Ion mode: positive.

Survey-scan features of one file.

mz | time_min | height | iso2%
701.165 | 4.52 | 1.3e1 | -
332.226 | 4.53 | 6.6e1 | -
682.148 | 4.53 | 5.1e1 | -
627.189 | 4.53 | 3.5e1 | -
280.180 | 4.53 | 3.2e1 | -
201.131 | 4.53 | 1.8e1 | -
128.952 | 4.54 | 3.3e1 | -
158.005 | 4.54 | 2.0e1 | -
235.184 | 4.54 | 1.6e1 | -
147.047 | 4.55 | 2.8e1 | -
415.114 | 4.55 | 1.7e1 | -
637.181 | 4.56 | 2.3e1 | -
593.170 | 4.57 | 5.6e1 | -
611.177 | 4.57 | 4.2e1 | -
110.019 | 4.57 | 1.5e1 | -
130.969 | 4.57 | 2.7e1 | -
461.776 | 4.60 | 4.7e1 | -
581.164 | 4.61 | 5.5e1 | -
356.235 | 4.61 | 4.4e1 | -
683.143 | 4.62 | 1.8e1 | -
577.166 | 4.63 | 6.4e1 | -
193.091 | 4.63 | 4.6e1 | -
554.223 | 4.63 | 2.9e1 | -
591.133 | 4.63 | 2.3e1 | -
647.310 | 4.63 | 1.3e1 | -
594.164 | 4.64 | 5.6e1 | -
137.063 | 4.65 | 4.8e1 | -
130.971 | 4.65 | 3.3e1 | -
112.017 | 4.65 | 1.9e1 | -
600.233 | 4.66 | 1.2e1 | -
597.175 | 4.67 | 2.0e1 | -
143.963 | 4.67 | 1.2e1 | -
318.187 | 4.68 | 3.7e1 | -
360.154 | 4.68 | 3.0e1 | -
130.966 | 4.69 | 2.7e1 | -
578.162 | 4.69 | 2.6e1 | -
110.019 | 4.69 | 1.3e1 | -
263.098 | 4.70 | 4.0e1 | -
155.002 | 4.72 | 3.0e1 | -
128.954 | 4.73 | 3.6e1 | -
735.902 | 4.73 | 3.2e1 | -
316.052 | 4.73 | 2.0e1 | -
736.388 | 4.73 | 1.6e1 | -
186.961 | 4.74 | 2.5e1 | -
963.267 | 4.74 | 2.2e1 | -
596.174 | 4.74 | 4.7e1 | -
322.075 | 4.76 | 3.4e1 | -
699.067 | 4.76 | 2.4e1 | -
325.121 | 4.76 | 1.3e1 | -
130.970 | 4.77 | 3.3e1 | -
627.305 | 4.77 | 2.5e1 | -
113.967 | 4.78 | 5.6e1 | -
607.152 | 4.78 | 1.3e1 | -
596.166 | 4.79 | 3.2e1 | -
154.993 | 4.79 | 1.7e1 | -
158.962 | 4.81 | 6.5e1 | -
578.157 | 4.81 | 3.9e1 | -
102.092 | 4.81 | 1.9e1 | -
158.008 | 4.81 | 1.7e1 | -
758.359 | 4.82 | 6.8e1 | -
463.130 | 4.82 | 4.6e1 | -
821.242 | 4.82 | 1.3e1 | -
678.087 | 4.84 | 3.6e1 | -
1601.456 | 4.85 | 6.2e1 | -
1625.356 | 4.85 | 3.7e1 | -
814.171 | 4.85 | 1.6e1 | -
807.630 | 4.85 | 1.3e1 | -
815.197 | 4.85 | 4.2e1 | -
1626.319 | 4.85 | 2.0e1 | -
813.690 | 4.85 | 1.9e1 | -
1263.348 | 4.86 | 5.8e1 | -
1511.407 | 4.86 | 5.7e1 | -
1594.352 | 4.86 | 4.2e1 | 88
782.668 | 4.86 | 3.7e1 | -
783.189 | 4.86 | 2.1e1 | -
624.288 | 4.87 | 6.6e1 | -
770.197 | 4.87 | 5.1e1 | -
793.204 | 4.88 | 6.1e1 | -
797.677 | 4.88 | 4.9e1 | -
785.217 | 4.88 | 3.4e1 | -
780.098 | 4.88 | 2.6e1 | -
786.204 | 4.88 | 2.0e1 | -
414.075 | 4.89 | 2.8e1 | -
798.691 | 4.89 | 2.4e1 | -
625.186 | 4.90 | 5.8e1 | -
413.073 | 4.90 | 3.5e1 | -
383.174 | 4.90 | 3.7e1 | -
626.293 | 4.90 | 3.1e1 | -
463.124 | 4.91 | 5.5e1 | -
182.986 | 4.91 | 1.8e1 | -
401.169 | 4.92 | 2.3e1 | -
111.991 | 4.92 | 1.4e1 | -
596.283 | 4.93 | 5.5e1 | -
128.955 | 4.94 | 3.8e1 | -
321.068 | 4.94 | 3.0e1 | -
158.966 | 4.95 | 6.6e1 | -
113.965 | 4.95 | 4.9e1 | -
678.221 | 4.95 | 2.9e1 | -
581.160 | 4.96 | 5.9e1 | -
393.222 | 4.96 | 2.9e1 | -
355.122 | 4.96 | 6.7e1 | -
579.176 | 4.96 | 4.4e1 | -
495.144 | 4.96 | 4.4e1 | -
128.953 | 4.96 | 4.2e1 | -
130.970 | 4.96 | 3.6e1 | -
186.958 | 4.96 | 2.3e1 | -
548.039 | 4.96 | 1.4e1 | -
700.199 | 4.99 | 5.5e1 | -
803.230 | 4.99 | 2.4e1 | -
112.017 | 4.99 | 1.8e1 | -
805.225 | 5.00 | 1.6e1 | -
110.020 | 5.01 | 1.5e1 | -
438.116 | 5.01 | 5.7e1 | -
515.187 | 5.01 | 2.8e1 | -
159.972 | 5.01 | 1.2e1 | -
189.094 | 5.02 | 4.7e1 | -
186.962 | 5.02 | 2.3e1 | -
531.169 | 5.02 | 2.0e1 | -
711.305 | 5.02 | 1.9e1 | -
638.189 | 5.03 | 4.9e1 | -
596.283 | 5.04 | 3.8e1 | -
656.184 | 5.06 | 3.7e1 | -
341.138 | 5.06 | 1.9e1 | -
158.003 | 5.06 | 1.7e1 | -
201.010 | 5.06 | 1.6e1 | -
113.968 | 5.07 | 4.7e1 | -
128.951 | 5.09 | 3.4e1 | -
470.263 | 5.10 | 3.4e1 | -
271.084 | 5.10 | 2.0e1 | -
378.241 | 5.10 | 1.7e1 | -
838.742 | 5.11 | 2.2e1 | -
407.200 | 5.11 | 2.0e1 | -
103.041 | 5.11 | 1.9e1 | -
317.036 | 5.12 | 6.2e1 | -
158.007 | 5.12 | 1.5e1 | -
745.058 | 5.12 | 1.3e1 | -
115.966 | 5.12 | 1.2e1 | -
554.250 | 5.13 | 1.5e1 | -
803.237 | 5.14 | 5.2e1 | -
553.263 | 5.14 | 3.7e1 | -
154.999 | 5.14 | 2.3e1 | -
537.253 | 5.14 | 1.5e1 | -
128.957 | 5.15 | 3.4e1 | -
771.710 | 5.15 | 1.8e1 | -
113.965 | 5.16 | 5.2e1 | -
158.004 | 5.16 | 2.0e1 | -
158.965 | 5.17 | 6.6e1 | -
186.957 | 5.17 | 2.8e1 | -
201.010 | 5.17 | 1.7e1 | -
112.014 | 5.17 | 1.7e1 | -
336.187 | 5.18 | 4.8e1 | -
799.183 | 5.18 | 3.9e1 | -
607.172 | 5.18 | 4.8e1 | -
477.289 | 5.20 | 5.5e1 | -
297.231 | 5.20 | 5.2e1 | -
433.124 | 5.21 | 5.1e1 | -
550.251 | 5.22 | 5.8e1 | -
551.241 | 5.22 | 2.3e1 | -
264.983 | 5.23 | 1.7e1 | -
401.165 | 5.23 | 6.2e1 | -
123.045 | 5.23 | 2.1e1 | -
741.220 | 5.25 | 3.6e1 | -
111.985 | 5.25 | 1.4e1 | -
149.032 | 5.27 | 2.6e1 | -
155.004 | 5.27 | 2.2e1 | -
636.052 | 5.28 | 1.9e1 | -
401.172 | 5.29 | 3.6e1 | -
469.055 | 5.29 | 2.5e1 | -
1033.291 | 5.29 | 2.0e1 | -
747.279 | 5.29 | 1.3e1 | -
525.128 | 5.29 | 5.8e1 | -
354.092 | 5.29 | 5.6e1 | -
1241.402 | 5.29 | 4.9e1 | -
1530.301 | 5.29 | 4.3e1 | -
731.257 | 5.29 | 2.4e1 | -
633.090 | 5.30 | 2.8e1 | -
590.086 | 5.30 | 2.2e1 | -
757.201 | 5.31 | 5.2e1 | -
507.116 | 5.32 | 6.2e1 | -
330.083 | 5.32 | 1.8e1 | -
565.182 | 5.32 | 1.7e1 | -
181.053 | 5.32 | 1.2e1 | -
508.118 | 5.33 | 3.7e1 | -
717.215 | 5.33 | 1.3e1 | -
845.209 | 5.34 | 4.2e1 | -
191.146 | 5.34 | 5.6e1 | -
846.246 | 5.34 | 2.3e1 | -
159.121 | 5.34 | 1.3e1 | -
102.094 | 5.35 | 2.7e1 | -
993.311 | 5.36 | 3.0e1 | -
284.078 | 5.36 | 2.5e1 | -
135.118 | 5.36 | 1.7e1 | -
1043.863 | 5.36 | 1.5e1 | -
158.004 | 5.37 | 1.8e1 | -
521.237 | 5.39 | 3.1e1 | -
111.984 | 5.39 | 1.3e1 | -
777.227 | 5.42 | 1.5e1 | -
128.955 | 5.43 | 4.3e1 | -
465.231 | 5.43 | 2.7e1 | -
159.966 | 5.43 | 1.2e1 | -
112.018 | 5.44 | 2.4e1 | -
155.006 | 5.44 | 2.1e1 | -
149.031 | 5.45 | 1.9e1 | -
100.514 | 5.45 | 1.7e1 | -
185.991 | 5.45 | 1.3e1 | -
660.216 | 5.46 | 6.0e1 | -
597.283 | 5.46 | 1.3e1 | -
283.158 | 5.47 | 3.8e1 | -
110.021 | 5.47 | 1.7e1 | -
419.155 | 5.47 | 1.5e1 | -
463.217 | 5.49 | 1.6e1 | -
186.964 | 5.50 | 3.1e1 | -
834.251 | 5.51 | 2.9e1 | -
829.210 | 5.51 | 2.3e1 | -
714.202 | 5.52 | 6.0e1 | -
755.274 | 5.52 | 4.9e1 | -
514.164 | 5.52 | 3.4e1 | -
772.215 | 5.52 | 2.5e1 | -
741.211 | 5.52 | 1.2e1 | -
557.172 | 5.56 | 6.3e1 | -
715.196 | 5.56 | 6.2e1 | 20
761.230 | 5.56 | 3.8e1 | -
128.954 | 5.56 | 3.0e1 | -
835.257 | 5.57 | 5.5e1 | -
613.303 | 5.57 | 3.3e1 | -
666.224 | 5.59 | 4.3e1 | -
111.986 | 5.61 | 1.7e1 | -
110.021 | 5.61 | 1.3e1 | -
720.219 | 5.63 | 5.3e1 | -
102.089 | 5.63 | 2.0e1 | -
112.016 | 5.63 | 1.9e1 | -
721.239 | 5.63 | 1.7e1 | -
158.003 | 5.63 | 1.5e1 | -
564.299 | 5.64 | 1.8e1 | -
563.285 | 5.65 | 6.1e1 | -
581.292 | 5.66 | 2.8e1 | -
520.257 | 5.66 | 1.3e1 | -
112.968 | 5.66 | 1.2e1 | -
766.300 | 5.67 | 3.1e1 | -
201.012 | 5.67 | 1.8e1 | -
128.952 | 5.68 | 4.4e1 | -
804.260 | 5.68 | 3.5e1 | -
437.158 | 5.68 | 2.2e1 | -
100.511 | 5.68 | 1.6e1 | -
158.006 | 5.69 | 1.5e1 | -
405.138 | 5.70 | 3.5e1 | -
110.019 | 5.70 | 1.6e1 | -
741.208 | 5.71 | 4.1e1 | -
494.138 | 5.72 | 2.6e1 | -
285.174 | 5.72 | 2.4e1 | -
102.093 | 5.72 | 2.0e1 | -
186.959 | 5.73 | 3.2e1 | -
772.233 | 5.74 | 6.7e1 | -
214.153 | 5.77 | 2.4e1 | -
115.966 | 5.77 | 1.5e1 | -
330.082 | 5.78 | 2.8e1 | -
613.303 | 5.79 | 3.2e1 | -
451.262 | 5.80 | 2.1e1 | -
493.141 | 5.80 | 2.1e1 | -
271.195 | 5.81 | 3.3e1 | -
154.999 | 5.82 | 2.4e1 | -
754.261 | 5.83 | 4.4e1 | -
1126.994 | 5.83 | 2.9e1 | -
102.092 | 5.83 | 2.3e1 | -
989.185 | 5.84 | 1.8e1 | -
227.032 | 5.85 | 2.5e1 | -
213.155 | 5.87 | 1.9e1 | -
139.043 | 5.88 | 6.9e1 | -
237.964 | 5.89 | 5.8e1 | -
121.032 | 5.89 | 4.2e1 | -
115.969 | 5.89 | 1.7e1 | -
515.253 | 5.90 | 3.1e1 | -
527.158 | 5.92 | 2.1e1 | -
358.150 | 5.93 | 3.7e1 | -
1707.536 | 5.95 | 2.9e1 | -
1571.914 | 5.96 | 2.2e1 | -
353.089 | 5.99 | 1.6e1 | -
130.971 | 6.01 | 3.5e1 | -
110.019 | 6.02 | 2.2e1 | -
112.018 | 6.03 | 2.1e1 | -
469.115 | 6.04 | 4.3e1 | -
719.238 | 6.05 | 1.4e1 | -
186.966 | 6.05 | 3.2e1 | -
1462.068 | 6.06 | 4.6e1 | -
775.213 | 6.07 | 6.5e1 | -
100.509 | 6.07 | 1.5e1 | -
128.951 | 6.08 | 3.4e1 | -
102.094 | 6.08 | 2.0e1 | -
130.969 | 6.10 | 4.1e1 | -
331.088 | 6.11 | 2.7e1 | -
527.164 | 6.11 | 2.5e1 | -
671.201 | 6.11 | 4.1e1 | -
629.146 | 6.14 | 4.2e1 | -
110.017 | 6.16 | 2.0e1 | -
115.969 | 6.17 | 1.4e1 | -
128.953 | 6.18 | 3.9e1 | -
111.985 | 6.18 | 1.6e1 | -
185.989 | 6.19 | 1.5e1 | -
201.007 | 6.20 | 1.6e1 | -
112.016 | 6.21 | 2.4e1 | -
186.963 | 6.22 | 3.2e1 | -
558.182 | 6.22 | 2.9e1 | -
177.059 | 6.22 | 1.4e1 | -
155.001 | 6.22 | 2.8e1 | -
100.511 | 6.22 | 1.7e1 | -
1464.260 | 6.24 | 1.5e1 | -
155.005 | 6.25 | 3.3e1 | -
643.167 | 6.25 | 2.7e1 | -
111.983 | 6.25 | 2.2e1 | -
690.212 | 6.27 | 3.4e1 | -
102.092 | 6.27 | 2.3e1 | -
112.019 | 6.28 | 2.1e1 | -
301.256 | 6.31 | 4.9e1 | -
197.158 | 6.31 | 4.0e1 | -
433.140 | 6.31 | 2.0e1 | -
112.964 | 6.31 | 1.4e1 | -
399.205 | 6.32 | 5.5e1 | -
215.170 | 6.32 | 2.9e1 | -
482.331 | 6.33 | 2.6e1 | -
807.341 | 6.33 | 2.1e1 | -
613.158 | 6.33 | 3.3e1 | -
422.278 | 6.33 | 3.0e1 | -
408.264 | 6.33 | 2.4e1 | -
113.964 | 6.34 | 4.8e1 | -
257.230 | 6.34 | 3.1e1 | -
669.192 | 6.37 | 5.2e1 | -
457.115 | 6.37 | 5.0e1 | -
478.146 | 6.38 | 1.9e1 | -
110.016 | 6.38 | 1.7e1 | -
858.282 | 6.38 | 1.6e1 | -
574.187 | 6.38 | 1.6e1 | -
115.969 | 6.38 | 1.3e1 | -
798.279 | 6.38 | 5.0e1 | -
825.297 | 6.39 | 2.4e1 | -
874.176 | 6.41 | 6.1e1 | -
824.309 | 6.41 | 5.2e1 | -
807.688 | 6.41 | 2.4e1 | -
780.260 | 6.41 | 1.9e1 | -
1705.132 | 6.41 | 1.6e1 | -
778.241 | 6.42 | 6.2e1 | -
810.288 | 6.42 | 5.5e1 | -
177.059 | 6.42 | 3.5e1 | -
195.143 | 6.42 | 3.3e1 | -
159.119 | 6.42 | 1.7e1 | -
255.217 | 6.43 | 5.3e1 | -
281.233 | 6.43 | 3.9e1 | -
973.358 | 6.43 | 1.3e1 | -
729.211 | 6.47 | 6.3e1 | -
166.091 | 6.47 | 2.3e1 | -
115.965 | 6.48 | 1.5e1 | -
420.097 | 6.49 | 2.3e1 | -
1461.883 | 6.49 | 3.6e1 | -
730.221 | 6.49 | 3.1e1 | -
186.964 | 6.50 | 3.9e1 | -
1705.293 | 6.50 | 1.3e1 | -
113.964 | 6.51 | 6.1e1 | -
186.958 | 6.52 | 3.2e1 | -
110.020 | 6.52 | 2.2e1 | -
184.986 | 6.55 | 1.4e1 | -
182.987 | 6.56 | 2.1e1 | -
301.255 | 6.60 | 2.6e1 | -
271.212 | 6.60 | 2.4e1 | -
169.980 | 6.60 | 1.6e1 | -
730.386 | 6.60 | 1.3e1 | -
128.954 | 6.61 | 4.2e1 | -
100.510 | 6.61 | 1.8e1 | -
111.989 | 6.61 | 1.6e1 | -
201.013 | 6.62 | 2.0e1 | -
102.093 | 6.64 | 2.0e1 | -
185.990 | 6.64 | 1.4e1 | -
315.235 | 6.66 | 5.0e1 | -
800.289 | 6.66 | 4.1e1 | -
729.378 | 6.66 | 2.6e1 | -
128.950 | 6.66 | 3.1e1 | -
301.261 | 6.67 | 3.4e1 | -
113.964 | 6.70 | 6.3e1 | -
112.016 | 6.70 | 2.7e1 | -
112.956 | 6.71 | 1.4e1 | -
115.967 | 6.71 | 1.8e1 | -
557.173 | 6.72 | 2.1e1 | -
155.000 | 6.74 | 3.2e1 | -
158.005 | 6.77 | 2.6e1 | -
111.984 | 6.77 | 1.7e1 | -
145.933 | 6.77 | 1.2e1 | -
155.003 | 6.79 | 2.9e1 | -
143.961 | 6.80 | 1.4e1 | -
285.170 | 6.82 | 4.3e1 | -
186.961 | 6.84 | 3.6e1 | -
128.956 | 6.85 | 4.4e1 | -
130.967 | 6.88 | 4.6e1 | -
110.020 | 6.89 | 2.4e1 | -
100.510 | 6.89 | 1.7e1 | -
112.017 | 6.90 | 3.8e1 | -
113.966 | 6.91 | 6.9e1 | -
115.965 | 6.91 | 1.5e1 | -
130.970 | 6.92 | 4.8e1 | -
201.007 | 6.92 | 1.7e1 | -
201.012 | 6.93 | 2.2e1 | -
102.090 | 6.94 | 1.6e1 | -
185.991 | 6.94 | 1.4e1 | -
